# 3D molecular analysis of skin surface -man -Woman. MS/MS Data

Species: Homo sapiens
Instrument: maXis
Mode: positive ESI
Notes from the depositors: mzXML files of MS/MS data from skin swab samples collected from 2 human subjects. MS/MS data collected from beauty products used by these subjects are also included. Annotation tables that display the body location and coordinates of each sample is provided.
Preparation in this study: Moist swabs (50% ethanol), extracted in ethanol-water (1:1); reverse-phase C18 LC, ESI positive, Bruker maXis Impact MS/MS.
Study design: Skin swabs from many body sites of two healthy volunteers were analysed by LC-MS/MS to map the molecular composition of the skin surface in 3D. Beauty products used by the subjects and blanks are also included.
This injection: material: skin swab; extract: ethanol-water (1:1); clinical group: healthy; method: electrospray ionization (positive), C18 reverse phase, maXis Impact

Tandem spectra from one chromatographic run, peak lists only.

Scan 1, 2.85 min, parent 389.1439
[{102.060, 46} {147.044, 41} {153.092, 39} {163.077, 41} {186.118, 42} {192.045, 41} {209.087, 47} {211.069, 77} {230.092, 40} {234.109, 32} {237.093, 41} {290.068, 56} {293.150, 35} {300.177, 42} {321.706, 54} {329.947, 48} {330.135, 51} {331.123, 33} {333.188, 58} {336.146, 44} {341.097, 51} {348.042, 45} {355.154, 32} {355.237, 44} {370.215, 37} {372.228, 34} {386.710, 53} {387.153, 100}]

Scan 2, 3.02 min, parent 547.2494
[{129.174, 60} {131.081, 58} {145.082, 67} {150.054, 54} {196.084, 54} {214.162, 55} {221.146, 52} {224.103, 58} {261.240, 63} {269.158, 54} {281.140, 55} {287.276, 73} {298.071, 88} {305.125, 54} {365.075, 58} {365.197, 54} {384.171, 52} {385.104, 81} {397.683, 54} {499.063, 66} {501.253, 66} {517.887, 66} {529.404, 55} {533.289, 55} {534.117, 57} {536.654, 59} {544.214, 100} {545.542, 65}]

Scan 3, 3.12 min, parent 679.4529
[{131.070, 50} {133.085, 100} {134.095, 29} {177.113, 62} {178.118, 33} {179.046, 28} {219.122, 56} {221.140, 64} {253.092, 35} {256.170, 29} {263.147, 29} {265.159, 71} {309.190, 47} {310.197, 27} {397.248, 59} {397.276, 28} {416.033, 28} {441.263, 42} {459.278, 31} {500.228, 29} {517.096, 37} {529.344, 40} {547.352, 27} {556.322, 30} {570.916, 35} {591.361, 30} {635.381, 44} {676.349, 30}]

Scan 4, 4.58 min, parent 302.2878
[{91.081, 5} {95.088, 5} {103.017, 5} {107.082, 5} {120.080, 6} {135.128, 5} {165.162, 5} {179.038, 5} {179.089, 7} {183.181, 6} {187.094, 5} {195.171, 6} {196.084, 6} {221.229, 6} {234.216, 6} {236.237, 25} {237.182, 5} {237.242, 11} {241.097, 6} {245.000, 6} {256.170, 5} {264.227, 13} {265.935, 5} {266.249, 100} {267.250, 35} {284.257, 9} {285.154, 5} {291.151, 6}]

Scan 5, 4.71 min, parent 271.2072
[{98.983, 100} {125.097, 82} {155.063, 78} {171.032, 60} {177.007, 78} {181.102, 75} {196.966, 85} {201.076, 38} {209.074, 75} {213.135, 84} {233.181, 76} {240.228, 65} {242.149, 69} {252.223, 69} {254.250, 47} {268.818, 65} {269.157, 73}]

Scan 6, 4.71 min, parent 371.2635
[{112.991, 46} {145.029, 81} {159.044, 58} {164.141, 76} {173.073, 72} {196.093, 78} {197.010, 42} {203.127, 60} {230.781, 45} {231.746, 78} {247.141, 51} {258.082, 66} {266.091, 66} {277.108, 70} {280.956, 45} {291.232, 73} {295.195, 60} {300.188, 51} {311.179, 69} {311.270, 61} {318.264, 75} {319.184, 67} {324.128, 75} {351.212, 61} {355.106, 60} {369.191, 58} {369.231, 100} {369.350, 63}]

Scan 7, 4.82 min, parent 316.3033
[{97.064, 52} {108.087, 45} {123.077, 75} {162.103, 67} {187.094, 48} {191.852, 50} {193.994, 58} {205.077, 73} {208.831, 48} {233.084, 69} {252.267, 77} {254.240, 44} {262.148, 67} {262.229, 69} {271.008, 66} {278.177, 66} {278.244, 55} {280.199, 61} {280.262, 100} {287.178, 64} {293.038, 56} {298.287, 42} {299.191, 53} {304.822, 92} {309.174, 80} {314.201, 48} {314.309, 58} {314.334, 55}]

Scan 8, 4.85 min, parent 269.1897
[{95.086, 74} {107.088, 81} {140.108, 62} {143.180, 56} {149.132, 76} {176.885, 7} {193.158, 46} {207.054, 44} {207.172, 62} {209.075, 68} {217.119, 66} {223.074, 59} {223.132, 100} {224.135, 60} {254.212, 69} {267.152, 87}]

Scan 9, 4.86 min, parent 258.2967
[{120.032, 54} {123.005, 70} {131.969, 67} {153.050, 79} {156.046, 60} {165.098, 56} {200.983, 79} {202.113, 91} {212.238, 65} {214.252, 65} {217.163, 12} {221.164, 60} {222.112, 81} {223.047, 65} {228.736, 51} {235.109, 51} {237.103, 98} {239.166, 67} {256.119, 100} {256.256, 61}]

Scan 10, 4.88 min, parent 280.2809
[{85.983, 76} {106.063, 60} {122.062, 49} {129.990, 72} {135.055, 87} {135.077, 76} {139.043, 43} {153.090, 45} {164.103, 48} {166.095, 54} {191.037, 48} {195.177, 82} {204.189, 73} {207.057, 79} {221.040, 75} {223.130, 60} {250.248, 48} {255.060, 49} {255.126, 66} {262.177, 73} {262.251, 66} {263.232, 67} {263.258, 87} {278.175, 100}]

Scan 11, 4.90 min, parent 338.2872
[{159.114, 68} {163.080, 86} {164.070, 80} {199.103, 50} {203.053, 88} {215.144, 52} {223.047, 59} {245.112, 70} {271.268, 79} {277.140, 66} {279.121, 88} {281.073, 100} {281.240, 48} {295.254, 91} {297.278, 52} {303.167, 75} {306.141, 93} {307.113, 62} {309.689, 75} {311.168, 61} {318.211, 61} {323.183, 100} {336.190, 59}]

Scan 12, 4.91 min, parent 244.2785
[{110.031, 82} {153.021, 35} {155.002, 63} {157.045, 100} {204.924, 55} {226.176, 76} {229.067, 69} {234.107, 60} {242.183, 52} {242.284, 63}]

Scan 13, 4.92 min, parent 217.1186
[{102.098, 78} {137.062, 67} {147.107, 83} {177.012, 80} {195.049, 70} {201.087, 77} {204.090, 100} {208.974, 46} {215.095, 51}]

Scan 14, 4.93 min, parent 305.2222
[{111.094, 41} {122.073, 100} {139.008, 43} {157.022, 68} {161.098, 62} {165.091, 60} {179.139, 69} {186.039, 50} {227.056, 44} {232.134, 59} {234.740, 34} {242.059, 63} {245.134, 54} {253.080, 49} {262.113, 56} {263.077, 50} {265.021, 44} {267.088, 69} {285.192, 69} {303.209, 51} {303.306, 69} {305.219, 49}]

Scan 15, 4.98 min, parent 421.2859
[{117.051, 52} {147.080, 43} {157.102, 49} {163.115, 57} {167.151, 55} {229.151, 48} {243.175, 50} {245.140, 39} {256.113, 39} {259.128, 44} {330.081, 64} {340.822, 45} {359.209, 44} {360.209, 35} {372.966, 55} {375.283, 50} {378.167, 67} {379.086, 42} {384.218, 36} {401.260, 40} {402.080, 36} {403.242, 38} {404.218, 42} {405.218, 51} {412.413, 61} {419.112, 44} {419.242, 100} {419.357, 35}]

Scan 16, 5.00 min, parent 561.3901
[{102.071, 54} {124.078, 100} {132.079, 93} {133.087, 86} {144.079, 57} {146.095, 66} {147.100, 64} {168.107, 56} {177.110, 70} {188.105, 55} {214.124, 53} {230.246, 86} {249.896, 54} {279.843, 51} {286.898, 65} {309.195, 71} {347.180, 77} {355.213, 63} {369.226, 63} {373.220, 62} {401.213, 65} {537.909, 75} {538.777, 59} {543.316, 80} {548.028, 65} {550.276, 52} {559.311, 57} {559.600, 58}]

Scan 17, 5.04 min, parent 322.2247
[{79.914, 29} {110.972, 19} {122.083, 25} {134.122, 25} {140.041, 100} {141.040, 30} {149.025, 24} {167.140, 24} {171.123, 31} {176.946, 23} {188.133, 39} {195.038, 26} {195.068, 25} {198.971, 30} {201.076, 20} {207.069, 27} {207.143, 33} {230.071, 30} {264.137, 24} {266.253, 19} {277.209, 27} {283.262, 30} {285.195, 28} {303.226, 28} {307.224, 30} {320.138, 28} {320.188, 60} {320.227, 20}]

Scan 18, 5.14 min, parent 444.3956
[{99.047, 69} {102.090, 61} {133.057, 65} {144.177, 83} {146.112, 71} {147.119, 63} {153.092, 57} {171.139, 61} {190.070, 54} {231.144, 78} {243.212, 64} {245.069, 57} {246.279, 71} {249.085, 54} {255.044, 60} {263.242, 58} {291.229, 78} {305.142, 54} {307.263, 69} {327.101, 56} {351.228, 56} {360.190, 83} {386.237, 53} {434.181, 85} {441.188, 58} {441.338, 78} {442.239, 100} {442.347, 57}]

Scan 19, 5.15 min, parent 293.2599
[{105.067, 10} {120.084, 13} {121.923, 15} {127.077, 21} {140.101, 12} {153.127, 14} {160.133, 100} {161.138, 27} {175.153, 7} {179.158, 11} {199.063, 10} {206.108, 19} {213.155, 14} {233.988, 13} {237.115, 12} {243.038, 14} {244.150, 11} {262.261, 11} {273.136, 10} {277.186, 8} {291.117, 10} {291.193, 18}]

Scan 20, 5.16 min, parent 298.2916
[{107.088, 17} {162.135, 27} {164.067, 38} {167.071, 25} {169.085, 21} {173.131, 39} {178.969, 31} {191.147, 18} {220.088, 38} {220.114, 43} {220.209, 27} {233.218, 12} {239.080, 5} {240.128, 33} {243.172, 17} {253.137, 34} {253.210, 36} {257.251, 35} {258.251, 21} {280.263, 100} {280.306, 46} {281.243, 35} {281.270, 29}]

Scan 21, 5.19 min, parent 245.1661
[{124.986, 72} {131.001, 93} {135.045, 88} {153.129, 64} {159.111, 83} {165.098, 72} {180.105, 88} {181.156, 86} {189.048, 100} {211.056, 45} {229.025, 84}]

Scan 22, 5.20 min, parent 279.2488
[{103.054, 65} {105.073, 94} {107.919, 10} {112.029, 77} {113.108, 79} {123.124, 75} {141.127, 83} {146.109, 83} {215.094, 92} {220.008, 77} {226.107, 100} {243.122, 85} {260.087, 81} {260.160, 54} {268.948, 50} {277.082, 88} {277.172, 65}]

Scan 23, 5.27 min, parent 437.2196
[{105.950, 28} {110.070, 27} {141.014, 36} {151.021, 31} {195.102, 32} {209.107, 36} {212.171, 30} {215.161, 46} {221.119, 34} {232.996, 33} {235.091, 37} {256.788, 38} {267.160, 38} {269.258, 26} {283.205, 26} {338.247, 28} {357.205, 34} {363.184, 34} {377.313, 34} {382.172, 34} {386.096, 27} {389.015, 27} {394.257, 31} {419.202, 33} {426.708, 27} {432.424, 27} {433.692, 31} {435.282, 100}]

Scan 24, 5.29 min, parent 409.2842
[{113.108, 59} {134.900, 75} {144.110, 44} {165.037, 77} {189.166, 61} {196.916, 38} {199.999, 69} {227.029, 52} {237.183, 52} {248.087, 100} {279.237, 80} {299.354, 45} {301.099, 47} {308.272, 41} {316.658, 69} {328.138, 81} {347.148, 41} {362.180, 83} {370.173, 56} {371.247, 91} {373.250, 44} {375.294, 42} {376.297, 50} {379.210, 69} {401.697, 77} {405.463, 50} {407.218, 58} {407.264, 81}]

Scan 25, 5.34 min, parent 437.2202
[{121.043, 41} {125.059, 38} {129.090, 50} {133.084, 41} {135.103, 55} {155.165, 46} {157.154, 51} {187.148, 42} {192.067, 38} {214.159, 37} {237.121, 42} {267.153, 48} {279.114, 40} {296.198, 40} {305.232, 38} {340.260, 39} {341.208, 38} {345.115, 42} {364.182, 61} {365.229, 38} {371.226, 43} {387.215, 39} {421.250, 45} {421.311, 44} {422.222, 56} {423.155, 48} {434.720, 41} {435.274, 100}]

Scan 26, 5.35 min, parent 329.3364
[{119.086, 8} {121.103, 9} {151.114, 6} {159.999, 7} {174.138, 8} {193.092, 10} {193.117, 9} {205.129, 7} {209.113, 7} {211.097, 6} {211.201, 7} {237.042, 10} {240.103, 7} {243.914, 7} {245.066, 6} {267.163, 8} {268.263, 100} {269.267, 20} {270.252, 7} {271.146, 7} {271.182, 8} {281.126, 7} {285.135, 8} {293.219, 10} {311.165, 9} {315.116, 8} {327.152, 9} {327.201, 15}]

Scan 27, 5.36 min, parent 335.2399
[{107.051, 75} {115.057, 78} {130.997, 49} {133.071, 67} {168.941, 74} {169.055, 16} {178.129, 52} {191.067, 47} {195.096, 39} {237.281, 70} {245.000, 58} {251.191, 46} {257.089, 56} {259.119, 47} {263.003, 36} {272.922, 46} {274.054, 41} {276.789, 19} {277.892, 22} {278.101, 14} {287.272, 57} {295.206, 39} {304.698, 23} {317.225, 64} {331.674, 14} {332.109, 67} {333.214, 100} {333.274, 67}]

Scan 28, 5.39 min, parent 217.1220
[{85.052, 40} {121.057, 100} {177.002, 90} {186.113, 90} {200.135, 70} {203.249, 34} {209.035, 64} {215.071, 46}]

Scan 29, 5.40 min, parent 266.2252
[{84.071, 64} {92.864, 69} {97.882, 69} {109.983, 54} {112.856, 76} {118.923, 66} {131.006, 44} {142.137, 66} {146.107, 100} {160.042, 93} {167.115, 69} {169.058, 85} {174.028, 81} {193.145, 95} {207.043, 59} {216.050, 58} {221.046, 59} {227.090, 88} {231.217, 76} {251.204, 42} {264.089, 81} {264.199, 63}]

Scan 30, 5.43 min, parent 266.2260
[{109.903, 30} {132.134, 54} {151.009, 45} {161.093, 59} {164.111, 43} {176.986, 54} {180.105, 59} {187.111, 47} {194.769, 54} {197.055, 26} {206.785, 22} {221.040, 62} {221.066, 66} {222.127, 59} {241.135, 51} {247.176, 34} {257.066, 39} {264.164, 100}]
